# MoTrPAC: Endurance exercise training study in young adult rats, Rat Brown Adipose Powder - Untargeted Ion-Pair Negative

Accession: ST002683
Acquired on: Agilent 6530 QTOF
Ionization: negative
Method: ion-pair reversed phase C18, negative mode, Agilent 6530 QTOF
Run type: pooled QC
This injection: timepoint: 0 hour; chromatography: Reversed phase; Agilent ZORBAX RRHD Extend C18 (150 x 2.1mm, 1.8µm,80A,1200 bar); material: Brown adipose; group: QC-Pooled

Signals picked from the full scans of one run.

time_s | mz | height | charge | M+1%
144 | 463.140 | 2.3e3 | - | -
144 | 368.146 | 2.3e3 | - | -
144 | 304.049 | 2.3e3 | - | -
145 | 665.303 | 1.1e4 | 1 | 31
145 | 423.083 | 9.1e3 | 1 | 22
145 | 417.066 | 8.0e3 | - | -
145 | 371.188 | 6.4e3 | - | -
145 | 561.171 | 5.9e3 | 1 | 37
145 | 570.143 | 5.8e3 | 1 | 33
145 | 549.216 | 5.5e3 | - | -
145 | 765.279 | 5.1e3 | 1 | 42
145 | 465.145 | 5.1e3 | - | -
145 | 111.021 | 4.9e3 | - | -
145 | 747.307 | 4.8e3 | - | -
145 | 576.160 | 4.7e3 | 1 | 58
145 | 618.222 | 4.6e3 | 1 | 40
145 | 118.929 | 4.2e3 | - | -
145 | 110.025 | 4.2e3 | - | -
145 | 442.155 | 4.0e3 | - | -
145 | 308.046 | 4.0e3 | - | -
145 | 748.325 | 3.6e3 | - | -
145 | 558.163 | 3.4e3 | - | -
145 | 824.401 | 3.3e3 | - | -
145 | 317.103 | 3.2e3 | - | -
145 | 288.181 | 3.1e3 | - | -
145 | 830.331 | 2.9e3 | - | -
145 | 729.237 | 2.8e3 | - | -
145 | 702.291 | 2.8e3 | - | -
145 | 432.031 | 2.8e3 | - | -
145 | 303.943 | 2.7e3 | - | -
145 | 606.277 | 2.7e3 | - | -
145 | 402.160 | 2.6e3 | - | -
145 | 841.263 | 2.6e3 | - | -
145 | 847.284 | 2.6e3 | 1 | 60
145 | 528.198 | 2.5e3 | - | -
145 | 435.239 | 2.5e3 | - | -
145 | 894.270 | 2.5e3 | - | -
145 | 730.360 | 2.5e3 | - | -
145 | 681.273 | 2.5e3 | - | -
145 | 812.362 | 2.4e3 | - | -
